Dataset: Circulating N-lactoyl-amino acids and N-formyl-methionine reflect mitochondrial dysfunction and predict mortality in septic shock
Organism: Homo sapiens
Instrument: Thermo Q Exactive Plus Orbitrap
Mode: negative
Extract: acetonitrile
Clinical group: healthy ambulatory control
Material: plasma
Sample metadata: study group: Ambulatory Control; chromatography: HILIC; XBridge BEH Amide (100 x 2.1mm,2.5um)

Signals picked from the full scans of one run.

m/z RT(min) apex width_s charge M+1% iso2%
130.051 3.68 1.8e5 15 - - -
196.048 3.68 1.6e5 5 - - -
217.035 3.68 1.6e5 6 - - -
72.993 3.68 1.5e5 22 - - -
196.029 3.68 1.4e5 8 - - -
108.030 3.68 1.4e5 11 - - -
112.015 3.68 1.3e5 16 - - -
123.049 3.68 1.2e5 10 - - -
481.245 3.68 1.1e5 6 - - -
222.077 3.68 1.1e5 5 - - -
143.035 3.68 9.0e4 18 - - -
139.016 3.68 8.9e4 5 - - -
114.056 3.68 7.6e4 22 - - -
201.113 3.68 7.0e4 9 - - -
283.083 3.68 6.7e4 5 - - -
220.062 3.68 5.4e4 15 - - -
280.993 3.68 5.0e4 10 - - -
140.035 3.68 4.5e4 32 - - -
176.072 3.68 4.1e4 5 - - -
192.067 3.68 4.1e4 10 - - -
201.077 3.68 2.9e4 10 - - -
105.053 3.70 6.1e5 5 - - -
129.056 3.70 5.5e5 22 1 6 -
273.008 3.70 4.8e5 6 - - -
300.040 3.70 4.5e5 8 - - -
88.004 3.70 4.4e5 13 - - -
220.115 3.70 3.8e5 4 - - -
283.265 3.70 3.8e5 18 1 18 -
98.025 3.70 3.2e5 225 - - -
224.057 3.70 3.1e5 5 - - -
129.036 3.70 2.8e5 5 - - -
275.024 3.70 2.7e5 6 - - -
139.985 3.70 2.7e5 10 - - -
207.014 3.70 2.6e5 15 - - -
251.021 3.70 2.5e5 6 - - -
132.055 3.70 2.3e5 5 1 14 -
281.249 3.70 2.2e5 11 1 18 -
254.040 3.70 2.1e5 6 - - -
145.014 3.70 1.9e5 20 - - -
183.139 3.70 1.9e5 6 - - -
279.233 3.70 1.7e5 13 1 25 -
210.033 3.70 1.6e5 6 - - -
103.037 3.70 1.6e5 6 - - -
188.093 3.70 1.4e5 5 - - -
79.958 3.70 1.4e5 5 - - -
186.114 3.70 1.3e5 6 - - -
192.981 3.70 1.3e5 4 - - -
250.025 3.70 1.2e5 6 - - -
112.041 3.70 1.2e5 15 - - -
269.213 3.70 1.2e5 20 - - -
122.025 3.70 1.1e5 56 - - -
275.095 3.70 1.1e5 5 - - -
103.043 3.70 1.1e5 6 - - -
143.071 3.70 1.0e5 41 - - -
152.002 3.70 1.0e5 5 - - -
137.024 3.70 1.0e5 19 - - -
103.005 3.70 9.4e4 5 - - -
189.004 3.70 9.4e4 10 - - -
253.043 3.70 9.3e4 5 - - -
228.043 3.70 9.3e4 5 - - -
88.041 3.70 8.2e4 29 - - -
123.056 3.70 8.2e4 6 - - -
295.808 3.70 7.6e4 23 - - -
171.066 3.70 7.5e4 19 - - -
187.061 3.70 7.5e4 22 - - -
157.051 3.70 7.3e4 16 - - -
172.062 3.70 7.0e4 8 - - -
157.062 3.70 6.9e4 14 - - -
297.244 3.70 6.6e4 15 - - -
253.145 3.70 6.4e4 16 - - -
253.218 3.70 5.3e4 24 - - -
92.975 3.70 5.1e4 34 - - -
134.013 3.70 5.1e4 8 - - -
90.011 3.70 4.5e4 6 - - -
127.077 3.70 4.4e4 16 - - -
271.228 3.70 4.3e4 13 - - -
295.228 3.70 4.1e4 6 - - -
140.047 3.70 4.1e4 25 - - -
213.078 3.70 3.3e4 14 - - -
191.056 3.70 3.2e4 8 - - -
122.036 3.70 3.0e4 6 - - -
112.004 3.70 2.9e4 18 - - -
138.031 3.70 2.9e4 14 - - -
115.040 3.72 3.9e5 18 - - -
144.030 3.72 2.6e5 6 - - -
102.028 3.72 2.2e5 6 - - -
328.998 3.72 1.5e5 6 - - -
195.033 3.72 1.5e5 6 - - -
284.991 3.72 1.3e5 6 - - -
288.010 3.72 9.1e4 6 - - -
252.080 3.72 9.1e4 5 - - -
332.017 3.72 8.8e4 6 - - -
406.976 3.72 8.0e4 6 - - -
152.023 3.72 7.2e4 6 - - -
185.082 3.72 6.8e4 20 - - -
409.995 3.72 6.7e4 5 - - -
267.035 3.72 6.7e4 10 - - -
303.002 3.72 6.5e4 13 - - -
159.103 3.72 6.2e4 10 - - -
91.051 3.72 5.8e4 29 - - -
113.061 3.72 5.7e4 18 - - -
141.056 3.72 5.5e4 9 - - -
328.002 3.72 5.3e4 13 - - -
108.020 3.72 5.1e4 8 - - -
233.045 3.72 4.9e4 6 - - -
165.042 3.72 4.3e4 19 - - -
199.098 3.72 3.9e4 11 - - -
127.040 3.72 3.0e4 32 - - -
164.035 3.72 2.6e4 20 - - -
253.083 3.75 2.5e5 6 - - -
180.034 3.75 1.6e5 5 - - -
314.056 3.75 1.3e5 5 - - -
99.020 3.75 1.3e5 267 - - -
243.160 3.75 1.1e5 8 - - -
314.906 3.75 1.0e5 9 - - -
278.938 3.75 8.5e4 22 - - -
171.103 3.75 7.6e4 42 - - -
158.046 3.75 7.4e4 13 - - -
242.961 3.75 7.2e4 23 - - -
311.912 3.75 6.8e4 6 - - -
356.916 3.75 6.4e4 24 - - -
434.893 3.75 5.4e4 15 - - -
380.906 3.75 4.8e4 8 - - -
190.018 3.75 4.6e4 6 - - -
136.041 3.75 4.4e4 28 - - -
300.968 3.75 4.1e4 15 - - -
277.942 3.75 3.9e4 15 - - -
97.030 3.75 3.5e4 14 - - -
240.065 3.75 3.4e4 11 - - -
312.909 3.77 2.2e5 9 - - -
100.004 3.77 2.1e5 13 - - -
128.047 3.77 1.7e5 6 - - -
183.052 3.77 1.4e5 6 - - -
305.055 3.77 1.3e5 8 - - -
395.128 3.77 1.1e5 8 - - -
230.997 3.77 8.0e4 6 - - -
118.041 3.77 6.0e4 27 - - -
336.899 3.77 5.8e4 5 - - -
118.970 3.77 5.3e4 16 - - -
136.052 3.77 4.7e4 19 - - -
94.929 3.77 4.2e4 14 - - -
280.937 3.77 4.2e4 18 - - -
139.051 3.77 3.9e4 24 - - -
94.928 3.77 3.2e4 6 - - -
241.218 3.77 3.1e4 25 - - -
232.976 3.79 5.3e5 6 - - -
500.279 3.79 1.8e5 8 - - -
234.931 3.79 1.3e5 14 - - -
217.108 3.79 1.3e5 6 - - -
216.981 3.79 8.8e4 5 - - -
327.163 3.79 7.3e4 6 - - -
143.131 3.79 7.3e4 5 - - -
345.156 3.79 7.1e4 9 - - -
289.189 3.79 6.9e4 6 - - -
208.062 3.79 5.9e4 13 - - -
230.023 3.79 5.2e4 5 - - -
137.987 3.79 4.3e4 9 - - -
220.887 3.79 3.7e4 25 - - -
96.960 3.79 2.8e4 5 - - -
208.935 3.81 5.9e5 9 - - -
135.895 3.81 5.3e5 37 1 7 34
160.936 3.81 5.0e5 6 - - -
132.900 3.81 2.6e5 23 - - -
210.932 3.81 2.4e5 9 - - -
174.964 3.81 2.3e5 20 - - -
159.939 3.81 1.1e5 8 - - -
325.166 3.81 1.0e5 6 - - -
631.242 3.81 8.6e4 6 - - -
130.087 3.81 8.5e4 10 - - -
187.121 3.81 6.8e4 5 - - -
209.934 3.81 6.4e4 9 - - -
347.148 3.81 6.0e4 5 - - -
236.928 3.81 5.3e4 16 - - -
197.046 3.81 4.9e4 8 - - -
161.936 3.81 4.8e4 5 - - -
177.041 3.81 4.1e4 18 - - -
183.016 3.81 3.7e4 17 - - -
173.093 3.81 3.1e4 6 - - -
252.942 3.83 5.5e5 15 - - -
100.023 3.83 3.0e5 5 - - -
539.250 3.83 2.7e5 5 - - -
220.971 3.83 2.7e5 18 - - -
254.939 3.83 2.1e5 15 - - -
238.913 3.83 1.7e5 8 - - -
144.103 3.83 1.6e5 9 - - -
273.146 3.83 1.6e5 6 - - -
144.013 3.83 1.5e5 5 - - -
195.906 3.83 1.4e5 18 - - -
251.946 3.83 1.4e5 15 - - -
222.968 3.83 1.2e5 15 - - -
242.044 3.83 1.1e5 9 - - -
253.942 3.83 1.0e5 14 - - -
233.084 3.83 9.8e4 9 - - -
176.961 3.83 8.9e4 22 - - -
262.039 3.83 8.8e4 6 - - -
236.103 3.83 8.7e4 8 - - -
248.064 3.83 7.4e4 18 - - -
369.083 3.83 7.1e4 14 - - -
286.912 3.83 6.9e4 9 - - -
291.084 3.83 6.3e4 9 - - -
